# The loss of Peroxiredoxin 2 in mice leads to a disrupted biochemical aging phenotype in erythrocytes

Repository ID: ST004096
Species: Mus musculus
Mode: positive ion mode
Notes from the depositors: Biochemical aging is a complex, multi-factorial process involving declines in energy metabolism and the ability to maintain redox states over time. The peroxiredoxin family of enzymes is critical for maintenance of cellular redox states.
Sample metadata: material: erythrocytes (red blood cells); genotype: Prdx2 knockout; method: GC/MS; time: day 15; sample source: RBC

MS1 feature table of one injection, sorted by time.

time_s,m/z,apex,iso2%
301,86.2,6.4e4,-
301,56.1,7.5e4,-
301,116.9,6.7e4,-
301,191.1,1.0e5,-
301,354.3,8.1e4,-
301,133.2,7.6e4,-
302,357.2,2.0e5,-
302,251.0,1.2e5,-
302,265.2,1.2e5,-
302,266.2,1.0e5,-
302,323.1,8.7e4,-
302,66.0,6.8e4,-
302,325.0,6.0e4,-
302,205.4,5.7e4,-
302,249.1,6.2e4,-
302,132.8,8.7e4,-
302,206.2,1.1e5,-
304,66.1,6.2e4,-
305,116.2,2.3e5,-
305,59.1,1.6e5,-
305,115.0,9.3e4,-
305,205.2,6.8e4,-
305,157.3,1.4e5,-
305,145.7,6.5e4,-
305,70.2,6.3e4,-
305,96.2,6.7e4,-
306,86.2,2.2e5,-
306,100.1,1.1e5,-
306,69.1,2.1e5,-
306,231.3,1.8e5,-
306,189.1,1.0e5,-
306,97.0,6.0e4,-
306,216.1,2.4e5,6
306,148.1,1.8e5,-
306,132.3,9.8e4,-
306,146.2,8.8e4,-
306,133.1,1.3e5,-
306,131.0,1.0e5,-
306,145.2,6.2e4,-
307,281.3,8.1e4,-
307,71.0,8.1e4,-
307,267.0,1.2e5,-
307,355.1,1.1e5,-
307,145.7,7.7e4,-
307,96.0,7.1e4,-
307,204.3,6.6e4,-
307,357.2,6.2e4,-
308,193.3,9.5e4,-
308,190.6,1.1e5,-
309,68.8,7.6e4,-
309,282.3,5.7e4,-
310,205.7,6.0e4,-
310,93.1,6.2e4,-
311,190.7,8.8e4,-
311,66.1,6.7e4,-
311,155.1,6.1e4,-
312,283.1,5.6e4,-
312,68.8,1.2e5,-
312,115.0,1.1e5,-
312,77.2,2.4e5,-
312,70.1,6.5e4,-
313,242.1,1.3e5,-
313,100.1,1.5e5,-
313,242.2,1.2e5,-
313,282.1,5.9e4,-
314,117.1,1.9e5,-
314,191.1,1.5e5,-
314,149.1,9.6e4,-
314,170.2,6.1e4,-
315,66.1,9.3e4,-
315,120.3,7.3e4,-
315,193.2,7.8e4,-
316,145.8,8.1e4,-
316,150.9,8.8e4,-
316,205.0,6.1e4,-
316,187.6,7.1e4,-
316,221.3,5.7e4,-
318,71.9,1.6e5,-
318,191.1,9.4e4,-
318,72.3,2.3e5,-
318,281.1,1.7e5,-
318,206.5,1.6e5,-
318,96.1,8.2e4,-
318,146.1,1.3e5,-
318,205.4,5.7e4,-
318,59.1,1.4e5,-
318,56.2,1.0e5,-
318,66.1,7.4e4,-
318,282.2,6.3e4,-
319,133.1,2.1e5,-
319,188.1,2.0e5,-
319,216.1,1.8e5,-
319,84.0,1.1e5,-
319,117.1,9.6e4,-
319,63.1,9.1e4,-
319,114.1,8.4e4,-
319,86.1,8.1e4,-
319,76.0,1.6e5,-
319,69.1,1.5e5,-
319,103.1,1.5e5,-
